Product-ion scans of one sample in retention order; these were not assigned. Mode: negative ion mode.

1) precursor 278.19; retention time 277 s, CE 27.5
# mz, RA
235.15, 62
234.20, 1000

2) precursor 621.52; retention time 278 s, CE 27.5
# mz, RA
604.39, 139
603.40, 478
560.49, 226
559.45, 624
536.48, 272
535.41, 1000
305.19, 37

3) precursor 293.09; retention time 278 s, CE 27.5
# mz, RA
236.09, 1000
221.09, 281

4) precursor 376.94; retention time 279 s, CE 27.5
# mz, RA
358.87, 87
314.96, 1000
293.06, 37

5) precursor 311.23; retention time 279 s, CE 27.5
# mz, RA
294.26, 60
293.22, 441
250.20, 130
249.14, 1000

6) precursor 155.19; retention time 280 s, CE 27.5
# mz, RA
155.04, 1000
146.14, 31
137.11, 159
135.80, 32
128.07, 15
127.07, 122
124.83, 22
122.83, 15
113.13, 21
112.16, 11
110.93, 95
109.49, 12
84.78, 14
70.92, 10

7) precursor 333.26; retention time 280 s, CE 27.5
# mz, RA
315.26, 41
288.20, 204
287.18, 1000
286.30, 149
285.17, 609
283.16, 47
217.12, 40
205.01, 96
203.14, 44

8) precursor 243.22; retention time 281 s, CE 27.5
# mz, RA
169.04, 232
125.01, 1000

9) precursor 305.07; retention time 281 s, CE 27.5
# mz, RA
278.16, 173
277.03, 1000
263.08, 41
261.08, 40
251.17, 42
250.09, 35
249.08, 36

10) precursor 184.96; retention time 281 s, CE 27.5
# mz, RA
185.04, 536
167.00, 1000
166.27, 117
157.09, 97
155.05, 94
152.97, 186
140.99, 776
140.23, 199
138.97, 90
127.10, 68
123.00, 80
114.89, 528
96.84, 186
88.79, 434

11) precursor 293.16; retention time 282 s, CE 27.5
# mz, RA
249.17, 226
236.12, 1000
221.17, 416
193.12, 268

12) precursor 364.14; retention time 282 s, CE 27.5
# mz, RA
321.26, 46
320.20, 1000
319.09, 90
290.17, 108
264.21, 31
247.25, 60
246.18, 968

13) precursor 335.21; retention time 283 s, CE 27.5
# mz, RA
318.24, 120
317.15, 664
299.14, 33
294.89, 151
292.23, 42
291.24, 214
274.18, 198
273.22, 1000
271.28, 54

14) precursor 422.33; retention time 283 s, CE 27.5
# mz, RA
406.25, 62
405.21, 57
394.37, 41
392.16, 40
377.20, 50
317.19, 104
316.15, 1000
257.18, 70
256.02, 410
233.08, 39
232.04, 270
203.00, 188
150.98, 54
123.97, 432

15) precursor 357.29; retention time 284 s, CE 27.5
# mz, RA
340.23, 42
339.18, 182
338.40, 30
315.25, 111
314.18, 1000
313.10, 199
312.21, 82
311.19, 55
297.21, 60
296.41, 32
295.04, 99

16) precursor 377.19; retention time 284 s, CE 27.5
# mz, RA
359.12, 55
331.98, 35
315.01, 111
298.25, 119
297.26, 1000

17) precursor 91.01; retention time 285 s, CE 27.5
# mz, RA
90.96, 1000
88.94, 27
70.96, 62
59.02, 46

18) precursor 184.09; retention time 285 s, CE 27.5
# mz, RA
167.03, 186
164.99, 836
155.11, 158
151.93, 187
142.86, 167
140.96, 234
139.91, 151
138.96, 1000
138.33, 208
124.87, 139
122.95, 138
109.13, 250
101.07, 177
89.00, 773

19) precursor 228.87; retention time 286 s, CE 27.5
# mz, RA
210.91, 74
188.79, 1000
184.73, 590
167.06, 44
149.07, 32

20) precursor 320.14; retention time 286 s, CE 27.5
# mz, RA
277.24, 45
276.21, 1000

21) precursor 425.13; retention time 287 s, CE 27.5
# mz, RA
382.15, 267
381.09, 1000

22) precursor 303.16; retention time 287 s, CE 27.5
# mz, RA
259.10, 118
231.13, 1000

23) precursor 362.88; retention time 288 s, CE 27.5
# mz, RA
318.99, 1000

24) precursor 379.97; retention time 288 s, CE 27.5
# mz, RA
347.92, 1000

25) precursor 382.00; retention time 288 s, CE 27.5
# mz, RA
349.99, 1000
349.17, 434
348.18, 36

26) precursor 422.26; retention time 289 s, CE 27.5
# mz, RA
406.18, 41
317.14, 150
316.09, 1000
257.15, 33
256.10, 232
232.15, 109
231.53, 58
203.00, 65
151.01, 31
123.94, 197

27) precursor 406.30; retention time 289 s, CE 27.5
# mz, RA
363.29, 58
362.21, 1000
332.19, 253
306.27, 34
288.13, 370

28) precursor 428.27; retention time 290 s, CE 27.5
# mz, RA
410.21, 32
409.28, 144
385.13, 71
384.25, 258
367.22, 33
354.21, 1000
327.15, 63
325.16, 37
266.32, 125
265.30, 689

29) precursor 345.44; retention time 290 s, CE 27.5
# mz, RA
327.41, 48
326.50, 220
325.42, 271
324.47, 136
313.20, 40
283.55, 82
282.41, 581
281.42, 1000
280.41, 460
271.22, 60

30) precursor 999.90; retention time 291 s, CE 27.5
# mz, RA
985.46, 1000
982.61, 43
980.48, 299

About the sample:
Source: Rattus norvegicus
Acquired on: Thermo Q Exactive Orbitrap
Method: negative mode, reversed phase C18-PFP
Material: brain tissue
Sample: chromatography: Reversed phase; ACE Excel 2 C18-PFP (100 x 2.1mm, 2um)
Title: Cocaine administration and withdrawal
